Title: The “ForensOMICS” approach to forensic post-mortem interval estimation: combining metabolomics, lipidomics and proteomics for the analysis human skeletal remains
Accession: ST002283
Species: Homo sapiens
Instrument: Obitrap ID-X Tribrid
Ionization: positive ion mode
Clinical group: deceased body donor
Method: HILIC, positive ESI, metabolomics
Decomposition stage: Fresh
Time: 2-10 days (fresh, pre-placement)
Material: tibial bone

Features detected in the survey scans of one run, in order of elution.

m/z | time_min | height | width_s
709.5135 | 0.85 | 6.7e4 | 4
864.0370 | 0.85 | 6.5e4 | 3
583.7432 | 0.85 | 6.4e4 | 3
760.4613 | 0.85 | 6.1e4 | 3
735.0215 | 0.85 | 5.8e4 | 5
680.8053 | 0.85 | 5.6e4 | 7
639.4730 | 0.85 | 5.2e4 | 5
776.4843 | 0.85 | 4.7e4 | 5
602.9425 | 0.85 | 4.6e4 | 7
342.2119 | 0.85 | 4.4e4 | 6
471.7949 | 0.88 | 2.3e5 | 19
512.8212 | 0.88 | 7.0e4 | 34
469.7991 | 0.88 | 5.8e4 | 18
521.7714 | 0.88 | 5.5e4 | 36
594.9453 | 0.93 | 6.5e4 | 13
777.5424 | 0.94 | 2.5e5 | 9
792.5611 | 0.94 | 2.1e5 | 16
858.0991 | 0.94 | 1.8e5 | 3
728.5868 | 0.94 | 1.6e5 | 3
554.0582 | 0.94 | 1.2e5 | 4
621.8932 | 0.94 | 1.2e5 | 10
173.4579 | 0.94 | 1.2e5 | 4
638.9713 | 0.94 | 1.2e5 | 3
727.0235 | 0.94 | 1.1e5 | 7
583.0744 | 0.94 | 1.1e5 | 2
844.0829 | 0.94 | 1.0e5 | 2
452.3940 | 0.94 | 9.9e4 | 6
596.7115 | 0.94 | 9.1e4 | 3
327.3807 | 0.94 | 7.8e4 | 2
607.7621 | 0.94 | 7.7e4 | 4
582.3701 | 0.94 | 7.7e4 | 2
284.2061 | 0.94 | 7.2e4 | 5
651.4537 | 0.94 | 6.9e4 | 3
556.4406 | 0.94 | 6.8e4 | 2
924.1381 | 0.94 | 6.3e4 | 2
598.0844 | 0.94 | 6.2e4 | 9
624.9555 | 0.94 | 6.1e4 | 5
757.0343 | 0.94 | 6.1e4 | 3
965.7150 | 0.94 | 5.7e4 | 8
611.7207 | 0.94 | 5.4e4 | 3
479.6424 | 0.94 | 4.8e4 | 2
887.6072 | 0.94 | 4.4e4 | 8
801.0602 | 0.94 | 4.4e4 | 4
886.0500 | 0.94 | 4.4e4 | 3
523.3344 | 1.00 | 1.6e5 | 3
599.8803 | 1.00 | 1.1e5 | 6
538.3439 | 1.00 | 8.9e4 | 4
492.8155 | 1.00 | 8.3e4 | 10
625.7273 | 1.00 | 7.7e4 | 6
533.8413 | 1.00 | 6.5e4 | 7
627.1004 | 1.00 | 5.6e4 | 4
646.9689 | 1.07 | 5.4e4 | 9
841.5217 | 1.27 | 6.1e4 | 6
519.0411 | 1.27 | 4.4e4 | 6
261.1301 | 1.38 | 4.4e4 | 17
552.6851 | 1.40 | 1.8e5 | 2
775.9846 | 1.40 | 1.1e5 | 2
753.9710 | 1.40 | 1.0e5 | 8
797.4955 | 1.40 | 8.9e4 | 15
611.0519 | 1.40 | 8.2e4 | 5
512.4145 | 1.40 | 7.9e4 | 8
612.4249 | 1.40 | 6.9e4 | 7
713.0084 | 1.40 | 6.3e4 | 3
464.2986 | 1.40 | 6.1e4 | 6
305.1563 | 1.40 | 5.7e4 | 15
842.0233 | 1.40 | 5.5e4 | 6
600.4306 | 1.40 | 5.3e4 | 5
644.4072 | 1.40 | 5.1e4 | 5
776.4829 | 1.40 | 5.0e4 | 9
550.9193 | 1.40 | 4.5e4 | 9
508.6587 | 1.43 | 1.9e5 | 2
173.4588 | 1.43 | 1.6e5 | 5
665.9194 | 1.43 | 1.5e5 | 6
734.5193 | 1.43 | 1.4e5 | 10
821.5678 | 1.43 | 1.3e5 | 6
577.8667 | 1.43 | 1.3e5 | 4
709.9452 | 1.43 | 1.2e5 | 7
622.3946 | 1.43 | 7.7e4 | 2
820.0107 | 1.43 | 7.6e4 | 7
578.7456 | 1.43 | 7.4e4 | 6
540.4455 | 1.43 | 7.1e4 | 7
923.6355 | 1.43 | 6.5e4 | 5
569.0673 | 1.43 | 5.6e4 | 3
173.4624 | 1.43 | 5.4e4 | 6
467.8019 | 1.43 | 5.4e4 | 3
651.7883 | 1.43 | 5.4e4 | 3
702.4998 | 1.43 | 4.9e4 | 3
646.9686 | 1.43 | 4.7e4 | 15
724.5135 | 1.43 | 4.7e4 | 5
735.0209 | 1.43 | 4.7e4 | 13
607.4281 | 1.44 | 8.2e4 | 9
173.4592 | 1.49 | 1.9e5 | 3
655.0777 | 1.49 | 4.4e4 | 13
505.0897 | 1.52 | 5.4e4 | 3
850.2486 | 1.58 | 3.1e5 | 3
925.2684 | 1.58 | 2.1e5 | 2
998.2863 | 1.58 | 2.0e5 | 2
624.4543 | 1.58 | 1.9e5 | 2
924.2678 | 1.58 | 1.8e5 | 5
539.3828 | 1.58 | 1.6e5 | 2
582.0355 | 1.58 | 1.2e5 | 2
836.5873 | 1.58 | 9.8e4 | 2
598.0841 | 1.58 | 9.6e4 | 4
858.6003 | 1.58 | 9.4e4 | 2
651.4543 | 1.58 | 9.1e4 | 2
514.3890 | 1.58 | 8.5e4 | 2
865.5946 | 1.58 | 7.2e4 | 2
519.0410 | 1.58 | 6.4e4 | 3
760.4611 | 1.58 | 6.3e4 | 2
666.1290 | 1.58 | 6.2e4 | 3
716.4371 | 1.58 | 5.6e4 | 2
284.1778 | 1.58 | 5.1e4 | 2
445.7893 | 1.58 | 5.0e4 | 4
906.6978 | 1.58 | 4.9e4 | 4
393.2093 | 1.58 | 4.8e4 | 3
564.0693 | 1.58 | 4.7e4 | 3
776.2297 | 1.61 | 2.4e5 | 4
491.2912 | 1.61 | 6.8e4 | 3
636.4441 | 1.61 | 6.7e4 | 3
934.6373 | 1.62 | 3.3e5 | 6
702.2118 | 1.62 | 3.2e5 | 3
644.4897 | 1.62 | 3.0e5 | 2
832.2379 | 1.62 | 2.1e5 | 4
736.5413 | 1.62 | 1.7e5 | 6
707.4919 | 1.62 | 1.7e5 | 2
709.3780 | 1.62 | 1.7e5 | 3
737.4999 | 1.62 | 1.5e5 | 3
662.4957 | 1.62 | 1.4e5 | 3
607.3904 | 1.62 | 1.3e5 | 2
706.4934 | 1.62 | 1.2e5 | 2
624.4540 | 1.62 | 1.2e5 | 2
539.0481 | 1.62 | 1.2e5 | 5
750.5191 | 1.62 | 1.2e5 | 6
577.3654 | 1.62 | 1.2e5 | 2
907.2568 | 1.62 | 1.1e5 | 2
621.7688 | 1.62 | 1.1e5 | 2
906.2569 | 1.62 | 1.1e5 | 4
701.4082 | 1.62 | 1.0e5 | 4
623.3845 | 1.62 | 9.7e4 | 6
643.4827 | 1.62 | 9.4e4 | 3
688.1984 | 1.62 | 9.0e4 | 2
553.0190 | 1.62 | 8.9e4 | 2
980.2752 | 1.62 | 8.1e4 | 4
524.7073 | 1.62 | 7.9e4 | 6
897.6638 | 1.62 | 7.6e4 | 3
523.6685 | 1.62 | 7.1e4 | 3
149.3245 | 1.62 | 7.0e4 | 3
869.1456 | 1.62 | 6.9e4 | 4
631.4941 | 1.62 | 6.8e4 | 3
554.3930 | 1.62 | 6.6e4 | 3
681.4128 | 1.62 | 6.3e4 | 4
165.8615 | 1.62 | 6.1e4 | 2
779.2293 | 1.62 | 5.9e4 | 3
149.2130 | 1.62 | 5.8e4 | 3
170.1181 | 1.62 | 5.7e4 | 5
180.3790 | 1.62 | 5.1e4 | 3
597.0455 | 1.62 | 5.0e4 | 6
165.8657 | 1.62 | 4.9e4 | 3
624.4153 | 1.62 | 4.7e4 | 3
550.4662 | 1.65 | 1.0e5 | 5
554.1745 | 1.66 | 2.0e5 | 4
173.4577 | 1.66 | 1.8e5 | 6
371.1008 | 1.66 | 1.6e5 | 4
473.3168 | 1.67 | 2.2e5 | 4
533.7160 | 1.67 | 2.2e5 | 4
566.4610 | 1.67 | 1.8e5 | 7
902.7124 | 1.67 | 1.4e5 | 4
463.1298 | 1.67 | 1.1e5 | 3
668.5316 | 1.67 | 9.7e4 | 4
624.5033 | 1.67 | 9.5e4 | 4
492.4242 | 1.67 | 7.4e4 | 3
403.2321 | 1.67 | 1.3e5 | 5
429.3720 | 1.67 | 1.3e5 | 4
594.4925 | 1.67 | 9.8e4 | 6
624.5392 | 1.68 | 2.8e5 | 3
726.5705 | 1.68 | 2.2e5 | 7
522.4718 | 1.68 | 2.2e5 | 5
682.5445 | 1.68 | 2.0e5 | 5
638.5183 | 1.68 | 1.8e5 | 4
814.6606 | 1.68 | 1.7e5 | 5
770.6338 | 1.68 | 1.6e5 | 6
478.4461 | 1.68 | 1.6e5 | 6
389.3624 | 1.68 | 1.5e5 | 6
610.4882 | 1.68 | 1.5e5 | 5
815.6259 | 1.68 | 1.4e5 | 6
726.6072 | 1.68 | 1.3e5 | 5
149.0229 | 1.68 | 1.3e5 | 10
518.3681 | 1.68 | 8.9e4 | 3
464.3945 | 1.68 | 8.7e4 | 3
523.3346 | 1.68 | 8.6e4 | 4
874.7832 | 1.68 | 8.6e4 | 4
872.7009 | 1.68 | 7.0e4 | 4
371.3150 | 1.68 | 6.5e4 | 7
830.6548 | 1.69 | 3.3e5 | 6
844.6696 | 1.69 | 3.1e5 | 5
858.6486 | 1.69 | 3.1e5 | 7
587.4443 | 1.69 | 2.9e5 | 9
902.6747 | 1.69 | 2.8e5 | 6
654.5150 | 1.69 | 2.0e5 | 7
888.6961 | 1.69 | 1.8e5 | 7
